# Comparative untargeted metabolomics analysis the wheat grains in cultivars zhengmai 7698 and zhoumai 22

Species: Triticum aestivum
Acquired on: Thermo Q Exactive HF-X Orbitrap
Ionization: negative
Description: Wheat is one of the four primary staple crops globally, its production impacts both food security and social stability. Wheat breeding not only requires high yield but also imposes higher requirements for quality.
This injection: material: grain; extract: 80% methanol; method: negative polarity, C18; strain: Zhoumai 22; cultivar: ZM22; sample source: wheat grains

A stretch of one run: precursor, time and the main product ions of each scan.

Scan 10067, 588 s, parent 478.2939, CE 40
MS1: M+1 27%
strong (>30%): 478.294 78.958
medium (5-30%): 171.006 152.995 214.188 96.968
weak (<5%): 404.256 300.987

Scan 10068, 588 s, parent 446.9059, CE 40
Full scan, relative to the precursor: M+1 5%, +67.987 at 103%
strong (>30%): 174.955 146.960 242.943
medium (5-30%): 163.075 279.234 310.935
weak (<5%): 225.010 300.998 118.966 174.977 186.940

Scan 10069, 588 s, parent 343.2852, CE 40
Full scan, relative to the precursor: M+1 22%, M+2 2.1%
strong (>30%): 343.285
medium (5-30%): 72.992 75.008
weak (<5%): 213.914 213.894 213.937 300.981 297.285

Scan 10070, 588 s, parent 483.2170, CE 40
strong (>30%): 255.233
medium (5-30%): 152.995 78.958
weak (<5%): 227.032 214.902 214.876

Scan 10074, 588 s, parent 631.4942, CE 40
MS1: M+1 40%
strong (>30%): 213.915 300.996 213.895 213.937 301.220
medium (5-30%): 213.965 213.876 213.992 300.958 574.009 221.035 111.015 300.942

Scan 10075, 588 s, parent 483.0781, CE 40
strong (>30%): 255.233
medium (5-30%): 152.995 78.958
weak (<5%): 300.988 227.032

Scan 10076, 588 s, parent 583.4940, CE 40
strong (>30%): 174.955 242.943 146.960
medium (5-30%): 310.929 253.217 378.917
weak (<5%): 300.978 118.966 242.918 301.026

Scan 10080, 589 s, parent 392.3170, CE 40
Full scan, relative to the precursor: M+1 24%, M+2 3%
strong (>30%): 130.086 392.317
weak (<5%): 348.328 128.107

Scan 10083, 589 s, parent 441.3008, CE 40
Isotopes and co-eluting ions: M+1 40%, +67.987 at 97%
strong (>30%): 441.301 397.312
medium (5-30%): 109.065 107.049 300.984 289.254 174.958 382.293 423.333
weak (<5%): 271.209 304.918 379.307 146.962 369.283 381.283 236.950 287.242 273.225 59.013 96.959 437.043 69.034 123.045

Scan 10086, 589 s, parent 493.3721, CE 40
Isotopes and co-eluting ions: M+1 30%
strong (>30%): 493.372
medium (5-30%): 300.997 351.200 365.215 337.186
weak (<5%): 112.984 79.956 166.931 152.995 379.107 78.958

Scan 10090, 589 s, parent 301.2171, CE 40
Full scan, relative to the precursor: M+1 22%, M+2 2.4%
strong (>30%): 301.217
weak (<5%): 301.181 301.163 301.140 300.987 301.110

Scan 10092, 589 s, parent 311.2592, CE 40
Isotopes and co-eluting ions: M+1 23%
strong (>30%): 311.259 174.955 146.960
medium (5-30%): 267.269 149.096 242.943 214.210 118.965
weak (<5%): 293.248 57.033 71.049 214.184 183.011 239.237 265.255 290.987

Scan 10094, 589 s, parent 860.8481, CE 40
strong (>30%): 78.958 214.089 279.233 281.248 241.011 282.252 152.995 280.237
medium (5-30%): 300.995 96.970 223.003 301.329 406.429 572.661 195.212 300.962 315.049 251.168 172.805

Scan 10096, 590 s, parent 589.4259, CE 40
strong (>30%): 112.984 248.960
medium (5-30%): 316.948 180.972 589.427
weak (<5%): 133.029 384.934 248.932 301.010

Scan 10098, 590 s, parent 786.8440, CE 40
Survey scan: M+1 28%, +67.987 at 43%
strong (>30%): 300.994 78.958 152.996
medium (5-30%): 710.874 417.246 538.013 487.790 158.981 180.016 300.946

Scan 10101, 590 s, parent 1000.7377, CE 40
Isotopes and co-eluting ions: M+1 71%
strong (>30%): 279.233 1000.738
medium (5-30%): 78.958 301.007
weak (<5%): 300.965 152.996 710.128 108.850 402.241

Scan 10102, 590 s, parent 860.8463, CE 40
strong (>30%): 78.958 281.249 279.233 241.012 280.236 300.975 152.995
medium (5-30%): 282.256 96.969 301.016 710.240 223.004 151.121 333.339 699.777 68.880

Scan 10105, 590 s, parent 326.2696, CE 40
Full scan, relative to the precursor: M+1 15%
strong (>30%): 326.274 300.976 74.024 183.012 301.017
medium (5-30%): 155.079 133.010 127.982 153.146

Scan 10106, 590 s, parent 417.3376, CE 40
strong (>30%): 417.338 281.240
medium (5-30%): 389.342 279.234 108.021 280.236 300.985 152.995
weak (<5%): 155.001 149.061 153.999 78.958 274.081 77.024

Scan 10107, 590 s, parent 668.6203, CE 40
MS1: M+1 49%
strong (>30%): 668.621 217.909
medium (5-30%): 323.336 300.983 369.340 336.330

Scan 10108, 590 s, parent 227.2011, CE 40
strong (>30%): 227.201 158.978 130.983
medium (5-30%): 152.995 78.958 213.914 114.988 213.894 102.988 178.994
weak (<5%): 142.993 206.990 163.000 217.889 86.993 210.976 213.936 140.996 181.073 213.873 70.998 217.920 92.995 213.962 187.000 199.000 96.969 150.981

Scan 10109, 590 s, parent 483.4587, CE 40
strong (>30%): 255.233 152.995
medium (5-30%): 78.958
weak (<5%): 227.032 213.880

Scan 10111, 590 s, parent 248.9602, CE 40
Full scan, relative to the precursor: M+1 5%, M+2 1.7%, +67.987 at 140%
strong (>30%): 112.984
weak (<5%): 180.972

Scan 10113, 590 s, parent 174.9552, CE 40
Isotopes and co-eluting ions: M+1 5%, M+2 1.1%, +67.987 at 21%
strong (>30%): 146.960 118.965
medium (5-30%): 174.955 160.976

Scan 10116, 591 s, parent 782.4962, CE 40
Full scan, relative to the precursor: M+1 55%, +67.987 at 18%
strong (>30%): 301.004 255.233 709.370 714.510 78.958 152.996
medium (5-30%): 279.236 612.465 104.993

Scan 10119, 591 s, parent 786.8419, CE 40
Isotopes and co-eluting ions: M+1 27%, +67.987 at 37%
strong (>30%): 300.977 709.500 152.996
medium (5-30%): 281.254 214.964 463.659 772.893 108.871 78.959 166.985

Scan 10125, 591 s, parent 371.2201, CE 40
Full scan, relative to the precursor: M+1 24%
strong (>30%): 303.233 371.221
medium (5-30%): 112.986 59.013 223.031 300.994
weak (<5%): 259.246 267.273 149.010 108.045 327.951 151.977

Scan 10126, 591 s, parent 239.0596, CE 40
strong (>30%): 223.028
medium (5-30%): 102.956 91.021 74.990
weak (<5%): 149.011 222.993 112.985 190.995

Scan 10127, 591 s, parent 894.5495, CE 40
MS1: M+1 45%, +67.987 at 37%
strong (>30%): 300.976 709.455 112.985 301.017
medium (5-30%): 709.328 882.477 190.244 66.079

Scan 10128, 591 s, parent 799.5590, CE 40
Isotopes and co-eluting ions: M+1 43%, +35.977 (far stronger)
strong (>30%): 301.006 300.964 255.236 709.422
medium (5-30%): 279.236 224.151 113.841 314.151

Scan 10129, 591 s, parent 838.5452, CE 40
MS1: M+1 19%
strong (>30%): 301.004 709.464 78.959
medium (5-30%): 300.962 255.235 681.961 100.098 618.728

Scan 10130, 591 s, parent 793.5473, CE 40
strong (>30%): 214.261
medium (5-30%): 281.252 301.003 279.237 112.986 85.029 57.927 383.373 426.437 266.714 248.771 175.009 71.900

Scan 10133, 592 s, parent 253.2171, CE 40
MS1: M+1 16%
strong (>30%): 253.217
weak (<5%): 235.209

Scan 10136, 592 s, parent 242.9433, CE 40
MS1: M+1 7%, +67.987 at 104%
strong (>30%): 174.955 146.960
medium (5-30%): 118.965 214.029
weak (<5%): 160.976

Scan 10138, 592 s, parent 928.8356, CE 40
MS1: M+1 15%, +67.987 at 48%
strong (>30%): 300.979 709.554
medium (5-30%): 583.816 905.839 741.182 357.109 805.283 115.066

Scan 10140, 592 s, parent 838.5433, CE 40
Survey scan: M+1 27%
strong (>30%): 216.038 300.973 216.062 78.959 216.018 301.019
medium (5-30%): 256.239 257.240 255.234 312.003 301.037 239.784 350.904 216.091 282.253 666.738 787.381 96.008 198.009 96.969

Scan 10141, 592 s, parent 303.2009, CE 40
strong (>30%): 259.243 59.013 303.197 300.992
medium (5-30%): 205.196 79.957 231.214

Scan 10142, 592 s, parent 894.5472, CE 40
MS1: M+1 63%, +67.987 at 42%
strong (>30%): 300.983 112.985
medium (5-30%): 301.036 73.912 300.922

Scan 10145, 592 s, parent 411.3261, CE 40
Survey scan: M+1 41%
strong (>30%): 411.328
medium (5-30%): 395.296 152.995 78.958 216.034 154.999 109.066 355.306 154.000 343.292
weak (<5%): 216.054 353.290 347.334 216.013 301.008 216.083 80.963 141.947 67.914 72.992 106.090

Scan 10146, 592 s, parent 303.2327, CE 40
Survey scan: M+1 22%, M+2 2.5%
strong (>30%): 303.233
medium (5-30%): 259.243
weak (<5%): 59.013 205.199 79.957 301.006 300.966 231.215 285.226 83.050

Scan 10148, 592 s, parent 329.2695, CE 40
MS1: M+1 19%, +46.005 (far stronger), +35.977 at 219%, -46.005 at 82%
strong (>30%): 329.271
medium (5-30%): 215.095 72.992 75.008
weak (<5%): 300.984 90.933 192.930 146.924 240.992 288.992 268.986 283.272 197.767 264.834

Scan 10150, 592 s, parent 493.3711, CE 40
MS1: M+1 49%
strong (>30%): 493.372
medium (5-30%): 215.861 351.200 112.985 337.189 365.221
weak (<5%): 301.000 300.968 258.087

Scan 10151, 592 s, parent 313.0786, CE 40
strong (>30%): 283.264 255.233 91.021
medium (5-30%): 74.990
weak (<5%): 93.001 252.993 174.957 301.000 273.000 283.231 265.255 176.962

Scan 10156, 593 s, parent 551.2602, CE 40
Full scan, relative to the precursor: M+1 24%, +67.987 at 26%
strong (>30%): 483.273 255.233
medium (5-30%): 152.995 78.958 219.763
weak (<5%): 300.998 279.237 255.204 227.033

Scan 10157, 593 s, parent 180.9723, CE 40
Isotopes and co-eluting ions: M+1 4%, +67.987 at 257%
strong (>30%): 112.984
weak (<5%): 149.008 101.023 71.013 166.026

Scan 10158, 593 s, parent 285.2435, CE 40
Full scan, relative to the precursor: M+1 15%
strong (>30%): 285.243 239.238
medium (5-30%): 214.219
weak (<5%): 237.222 148.956 264.990

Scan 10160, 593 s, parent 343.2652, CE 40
strong (>30%): 72.992 75.008
medium (5-30%): 301.002 301.259 135.046
weak (<5%): 322.994 302.990 206.900 122.037 262.995 207.209 314.033 81.034 249.301 149.062

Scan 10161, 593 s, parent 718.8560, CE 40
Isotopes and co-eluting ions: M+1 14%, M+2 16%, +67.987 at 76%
strong (>30%): 300.976 255.236 174.956 78.958 256.238 152.996 709.793
medium (5-30%): 301.018 257.241 301.341 219.992 289.712 114.152 627.563

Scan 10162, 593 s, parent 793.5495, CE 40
strong (>30%): 300.986 709.815
medium (5-30%): 281.252 112.985 279.236 568.023 532.865 60.031

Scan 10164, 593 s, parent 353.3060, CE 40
strong (>30%): 285.243 96.959 148.957 239.238 215.234
medium (5-30%): 216.947 309.285 215.195 300.983 120.961 292.986 293.288 110.913 114.056 50.923 82.001 64.922

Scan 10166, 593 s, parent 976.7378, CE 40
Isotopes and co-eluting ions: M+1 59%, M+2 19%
strong (>30%): 279.233 976.737 255.233
medium (5-30%): 78.958 300.969 301.013
weak (<5%): 152.996 709.989 255.261 889.514 117.110 714.515 96.969 419.165 78.013
